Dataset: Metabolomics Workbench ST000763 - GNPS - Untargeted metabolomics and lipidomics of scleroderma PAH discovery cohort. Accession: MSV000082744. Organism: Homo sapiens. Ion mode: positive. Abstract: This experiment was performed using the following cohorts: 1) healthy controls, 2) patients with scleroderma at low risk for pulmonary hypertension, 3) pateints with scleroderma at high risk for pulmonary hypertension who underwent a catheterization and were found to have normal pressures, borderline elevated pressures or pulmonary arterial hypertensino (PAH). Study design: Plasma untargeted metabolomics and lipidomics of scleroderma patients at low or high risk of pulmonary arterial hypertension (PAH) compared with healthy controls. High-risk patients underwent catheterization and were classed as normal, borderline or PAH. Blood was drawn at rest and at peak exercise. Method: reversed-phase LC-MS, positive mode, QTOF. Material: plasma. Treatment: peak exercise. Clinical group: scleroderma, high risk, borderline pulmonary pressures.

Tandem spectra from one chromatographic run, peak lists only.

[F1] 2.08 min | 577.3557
strong (>30%): 532.2780 119.0870
medium (5-30%): 88.1143 120.0901 398.2048 263.1287 133.0659 531.2740 264.1320 412.1856 397.2030
weak (<5%): 89.1169

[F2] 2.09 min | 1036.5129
strong (>30%): 531.2749 548.3018
medium (5-30%): 1036.5084 397.2004
weak (<5%): 119.0860 411.1817

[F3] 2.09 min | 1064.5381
strong (>30%): 576.3263
medium (5-30%): 1064.5293 531.2744

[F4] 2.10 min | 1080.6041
strong (>30%): 532.2778 531.2748 533.2812 549.3043
medium (5-30%): 548.3016 550.3071 397.2015 119.0863 398.2046

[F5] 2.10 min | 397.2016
strong (>30%): 397.2035 119.0869
medium (5-30%): 263.1299 135.0839
weak (<5%): 296.2030 133.0629 231.0849 129.0520 337.1871 207.1055 312.1967 117.0714 69.0408

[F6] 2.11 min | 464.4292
strong (>30%): 464.4351 88.1132 171.1388 292.2975
medium (5-30%): 310.3168 446.3046 447.3526 401.3358 223.1715 447.3347 429.3341 390.2760 155.0131
weak (<5%): 447.1230 411.3370 393.3151 406.1881 411.3163

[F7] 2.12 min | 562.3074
strong (>30%): 562.3051
medium (5-30%): 74.0981
weak (<5%): 452.1669 545.4323 503.2541 119.0835 531.2723 433.1417 433.1572 133.0658 263.1258 411.1910 531.3016 509.3903 88.1120 502.2592 527.4089 465.3750 452.1765 199.0390 441.2110 377.0848

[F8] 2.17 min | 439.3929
strong (>30%): 422.3559 239.1495 240.1531 133.0860
medium (5-30%): 89.0608 319.1955 134.0894 379.1922 379.2124 335.1920 177.1120 178.1158 403.3607
weak (<5%): 377.2360 90.0631 398.2188 297.2051 195.1196 249.1473

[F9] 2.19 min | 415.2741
strong (>30%): 295.1955
medium (5-30%): 355.2149
weak (<5%): 355.2529

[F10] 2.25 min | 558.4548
strong (>30%): 558.4594 301.2126 541.4460
medium (5-30%): 302.2176 505.4304 523.4254 487.4227 225.1836 499.2754 379.1906 281.2483 243.1961 505.4069 261.1972 499.3006 438.3103 541.3129 119.0850 487.2758
weak (<5%): 291.1601 438.2129 353.3038 498.2940 207.1765 127.1134 261.2130 189.1583 459.4201 177.0889 201.0880 523.4576 279.2433 469.4141 163.1498 437.2191 227.1084

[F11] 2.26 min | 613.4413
strong (>30%): 578.4851 613.4362 596.4941 560.4754
medium (5-30%): 436.3527 392.3596 553.2547 279.2323 406.3766 542.4645 280.2342
weak (<5%): 391.3570 376.3643 435.3489 405.3708 553.4471

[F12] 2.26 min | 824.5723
strong (>30%): 824.5765 546.3511
medium (5-30%): 465.2386 487.2792 568.3311
weak (<5%): 764.4018 365.1675

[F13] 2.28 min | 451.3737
strong (>30%): 434.1535 451.3716 433.3711
medium (5-30%): 391.1785 197.1236 415.3453 405.3757 378.0846 283.1696 415.3583 393.1476 295.1961 255.1829

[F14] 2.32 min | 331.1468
strong (>30%): 331.1470 235.1485 220.1250
medium (5-30%): 314.1447 236.1147 205.0980 150.0279 98.9836 223.1414 149.0193 237.1656
weak (<5%): 252.9894 131.0791 92.0578 251.1412 281.1107 91.0568 234.1430 176.9863 219.1157 255.0022 221.0993 206.0935 206.1091 314.1568 281.1225 236.1388 313.1427 119.0841

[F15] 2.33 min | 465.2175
strong (>30%): 235.1470 331.1477 465.2214 220.1244
medium (5-30%): 237.1612 223.1474 251.1410 361.1961 225.0682 281.1051 119.0861 299.1217 197.0715 205.0956
weak (<5%): 345.1995 167.0596 313.1394 222.1385 412.3200 208.1384

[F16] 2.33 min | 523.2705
strong (>30%): 523.2723 403.2066
medium (5-30%): 505.4187 59.0636 463.2090 487.4041 463.1426
weak (<5%): 463.2520 455.1238 439.2030 184.0633 321.2109

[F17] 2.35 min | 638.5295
strong (>30%): 621.3074
medium (5-30%): 575.4627 565.2350 279.2321 578.4585 593.4878 359.2195 603.4783 321.2101 557.4564 524.3666 322.2106 575.4907 184.0734
weak (<5%): 603.4471 539.4379 360.2135 353.1877 339.1839 315.2552

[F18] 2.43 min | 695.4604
strong (>30%): 695.4625 635.4505 580.5365
medium (5-30%): 59.0634 554.3323 610.3252 635.3936 635.2470 413.2639
weak (<5%): 184.0721 659.4815 633.4429 635.4902 659.4390 636.3334 634.4425 262.0836 657.4127 321.2021

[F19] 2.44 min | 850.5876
strong (>30%): 850.5889 546.3520
medium (5-30%): 465.2354 487.2803 568.3364

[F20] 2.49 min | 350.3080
strong (>30%): 350.3055
medium (5-30%): 332.9998 151.0971 333.2748 333.3101 267.1361
weak (<5%): 308.2228 249.1381 102.1250 309.2110 309.1961 113.0583 98.9852 84.0802 83.0521

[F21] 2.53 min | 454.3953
strong (>30%): 454.3999 437.3734 240.1536
medium (5-30%): 241.1539 239.1485 391.3625 133.0864 437.2184 89.0630 134.0916
weak (<5%): 419.3464 413.2639 135.0935 179.1224 401.3426 177.1112 336.1819 90.0667 436.3767 293.2384 419.3701 413.2820 401.3583 178.1189 196.1299 336.1908

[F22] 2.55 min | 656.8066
strong (>30%): 637.3062 639.3132 581.2433 583.2462 640.3088
medium (5-30%): 656.8102 654.3341 582.2462 525.1790 527.1838 638.3098 584.2527
weak (<5%): 526.1878 393.0873 648.2927

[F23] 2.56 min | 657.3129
strong (>30%): 640.3139
medium (5-30%): 584.2536 637.3047 638.3085 583.2483 581.2462 582.2450 528.1866 639.3113
weak (<5%): 527.1862

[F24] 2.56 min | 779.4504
strong (>30%): 143.1540 779.4467
medium (5-30%): 143.1194 659.2905

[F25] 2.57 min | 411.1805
strong (>30%): 411.1840 133.0661
medium (5-30%): 197.1236 196.1239 105.0698
weak (<5%): 310.1746

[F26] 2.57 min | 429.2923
strong (>30%): 309.2111
medium (5-30%): 369.2428 328.1869 102.1298
weak (<5%): 88.1124 369.2160 119.0238

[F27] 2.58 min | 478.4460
strong (>30%): 478.4461 88.1129
medium (5-30%): 418.1826 461.3278
weak (<5%): 443.3529 395.2473 355.2269

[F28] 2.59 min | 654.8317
strong (>30%): 637.3035 638.3085 581.2415
medium (5-30%): 582.2463 525.1795 526.1817 337.0234 393.0850
weak (<5%): 469.1171

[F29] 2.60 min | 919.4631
strong (>30%): 637.3054 531.2741 638.3087
medium (5-30%): 581.2372 548.2988 654.3297 659.2849 655.3421
weak (<5%): 532.2668 119.0857 525.1907 397.2023 411.1758

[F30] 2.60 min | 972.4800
strong (>30%): 637.3044 654.3317
medium (5-30%): 972.4789 581.2427 638.3106
weak (<5%): 655.3330 525.1793

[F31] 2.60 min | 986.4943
strong (>30%): 637.3038 682.3635 986.4909
medium (5-30%): 654.3278 581.2433 638.3054
weak (<5%): 683.3779 525.1868 660.3012

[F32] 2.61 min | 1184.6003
strong (>30%): 531.2732 1184.5973
medium (5-30%): 548.2996 637.3052 397.2004
weak (<5%): 411.1786

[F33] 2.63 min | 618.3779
strong (>30%): 618.3768 88.1138
medium (5-30%): 531.2735
weak (<5%): 340.2531 339.2489 337.2322 338.2390

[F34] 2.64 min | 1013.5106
strong (>30%): 637.3067 736.4130 974.9292 1013.5185 659.2858
medium (5-30%): 654.3386 581.2385 638.3096 975.4305 737.3910 893.2518 953.5186
weak (<5%): 377.3286 376.3181 974.4238 736.2862 983.4325 695.3571 659.3334 100.1141 737.4081

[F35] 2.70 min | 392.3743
strong (>30%): 392.3734 149.0233 150.0274
medium (5-30%): 167.0319 280.1619 151.0964 168.0362 271.9391
weak (<5%): 357.3008 347.3127 309.1603 262.1553 71.0868 279.1581

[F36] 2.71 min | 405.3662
strong (>30%): 405.3692 59.0631
medium (5-30%): 347.2260 322.2195 320.2406 387.3349 322.1938 388.1998
weak (<5%): 280.1985 179.0789 165.1644 345.0765 123.0847 388.2387 223.1673 345.2096 304.1639 322.1452 69.0725 88.1137 237.1763 222.1221 388.1754 138.0307 345.0450 193.1116 84.0864 187.1488 322.1711 318.1916 102.1309 280.1446 279.2076 279.2241 263.0962 262.1698

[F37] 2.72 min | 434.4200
strong (>30%): 88.1132 434.4192
medium (5-30%): 378.0930 417.1618 417.2179 351.2080 399.3294 417.2870 399.2732 361.1800 351.2266
weak (<5%): 291.1421 416.3731 351.1783 417.3365 321.0268 119.0852 314.2024 417.2354 399.2140 351.2614 102.1280 135.0816

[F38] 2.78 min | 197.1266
strong (>30%): 113.0349 197.1255 155.0887
medium (5-30%): 114.9478 155.9784 137.1067 155.0768 72.0460 114.9582 179.1182 152.9219

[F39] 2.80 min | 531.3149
strong (>30%): 119.0861
medium (5-30%): 397.2026 133.0652 263.1277 411.1809 307.1205 235.1479
weak (<5%): 243.1026

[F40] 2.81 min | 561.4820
strong (>30%): 561.4854
medium (5-30%): 502.2962 543.4765
weak (<5%): 525.4660 433.3952 501.3010 501.3110 449.3567 104.1093 143.1535 477.3929
